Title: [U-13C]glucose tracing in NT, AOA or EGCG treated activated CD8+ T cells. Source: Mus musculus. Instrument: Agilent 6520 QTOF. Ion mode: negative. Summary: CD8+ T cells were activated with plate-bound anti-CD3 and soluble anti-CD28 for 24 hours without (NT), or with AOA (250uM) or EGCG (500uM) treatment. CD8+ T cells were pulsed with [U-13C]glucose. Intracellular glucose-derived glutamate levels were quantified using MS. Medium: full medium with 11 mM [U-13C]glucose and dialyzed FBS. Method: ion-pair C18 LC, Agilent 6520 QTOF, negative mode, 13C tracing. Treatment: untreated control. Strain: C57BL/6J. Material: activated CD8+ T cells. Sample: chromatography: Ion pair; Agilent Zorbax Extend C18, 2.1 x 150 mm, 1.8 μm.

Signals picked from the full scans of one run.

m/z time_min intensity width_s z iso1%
296.983 7.85 1.6e3 14 - -
275.054 7.86 1.6e3 3 - -
327.045 7.86 1.3e3 2 - -
213.085 7.86 3.5e3 3 - -
180.973 7.86 1.7e3 8 - -
176.938 7.89 2.2e3 11 - -
216.927 7.89 2.9e3 14 - -
280.042 7.90 1.4e3 11 - -
289.114 7.92 1.8e3 2 - -
131.082 7.93 2.5e3 2 - -
296.055 7.98 2.5e3 11 - -
327.063 7.98 1.3e3 8 - -
248.908 7.98 1.3e3 9 - -
248.969 8.02 2.5e3 7 - -
196.895 8.03 1.4e3 7 - -
306.073 8.05 1.3e3 4 - -
657.114 8.06 2.3e3 4 - -
655.109 8.06 2.2e3 4 - -
649.092 8.06 1.5e3 4 - -
196.036 8.06 4.4e3 5 - -
197.039 8.06 1.5e3 6 - -
659.118 8.06 1.5e3 4 - -
667.069 8.06 1.5e3 4 - -
653.105 8.06 1.4e3 2 1 65
641.148 8.07 1.3e3 4 1 56
639.143 8.07 3.4e3 4 - -
192.022 8.08 2.1e3 6 - -
651.098 8.08 1.9e3 3 - -
653.100 8.08 1.5e3 3 - -
622.177 8.08 1.4e3 3 - -
194.029 8.08 3.6e3 5 - -
482.102 8.08 3.5e3 2 1 29
640.147 8.08 2.1e3 4 - -
486.113 8.08 1.4e3 2 1 39
449.065 8.11 1.8e3 2 1 36
447.061 8.12 2.3e3 3 - -
226.925 8.12 1.4e3 8 - -
327.066 8.13 1.7e3 11 - -
239.015 8.14 2.2e3 2 - -
348.107 8.15 2.0e3 2 - -
347.104 8.15 4.2e3 2 - -
248.967 8.16 2.9e3 7 - -
337.073 8.16 2.2e3 5 - -
643.182 8.17 1.4e3 4 - -
645.188 8.17 2.8e3 4 1 44
176.939 8.18 1.4e3 6 - -
208.922 8.18 1.3e3 7 - -
296.982 8.20 1.3e3 7 - -
134.865 8.21 2.5e3 10 - -
132.867 8.22 2.4e3 6 - -
216.927 8.22 1.9e3 9 - -
146.939 8.23 1.3e3 8 - -
228.063 8.23 1.7e3 3 - -
232.943 8.23 1.3e3 1 - -
230.957 8.24 1.5e3 11 - -
198.894 8.25 3.4e3 1 - -
230.955 8.25 1.9e3 3 - -
200.889 8.25 1.6e3 1 - -
148.929 8.25 3.9e3 1 - -
194.925 8.25 3.1e3 1 - -
104.930 8.25 2.7e3 2 - -
392.842 8.25 1.3e3 2 - -
338.861 8.26 2.8e3 2 - -
240.910 8.26 2.0e3 4 - -
196.898 8.26 1.7e3 3 - -
307.910 8.26 2.4e3 3 - -
458.824 8.26 1.6e3 2 - -
454.838 8.27 2.5e3 2 1 27
260.915 8.27 1.5e3 3 - -
180.900 8.27 2.4e3 3 - -
356.895 8.28 2.3e3 2 - -
312.883 8.28 2.2e3 1 - -
310.887 8.28 2.2e3 3 - -
424.872 8.28 2.1e3 2 1 34
358.893 8.28 1.3e3 2 - -
296.877 8.28 1.9e3 2 - -
534.869 8.28 1.9e3 3 1 52
354.892 8.28 1.7e3 3 - -
294.884 8.29 2.6e3 11 - -
296.880 8.29 1.8e3 2 - -
423.883 8.29 1.4e3 2 - -
418.889 8.29 2.9e3 5 1 43
208.961 8.30 4.0e3 12 1 24
323.942 8.30 3.3e3 9 - -
402.917 8.30 2.8e3 9 1 40
408.922 8.30 1.5e3 4 - -
504.908 8.31 1.8e3 7 - -
450.069 8.31 1.3e3 7 - -
390.924 8.31 4.0e3 8 - -
502.919 8.31 3.9e3 7 1 45
342.945 8.31 2.7e3 8 - -
279.925 8.31 1.5e3 11 - -
346.906 8.31 1.4e3 3 - -
70.999 8.31 1.3e3 10 - -
389.940 8.32 2.6e3 5 - -
276.953 8.32 2.5e3 9 - -
454.926 8.32 2.0e3 8 - -
116.986 8.32 2.0e3 10 - -
246.961 8.32 1.5e3 9 - -
164.944 8.32 2.6e3 9 - -
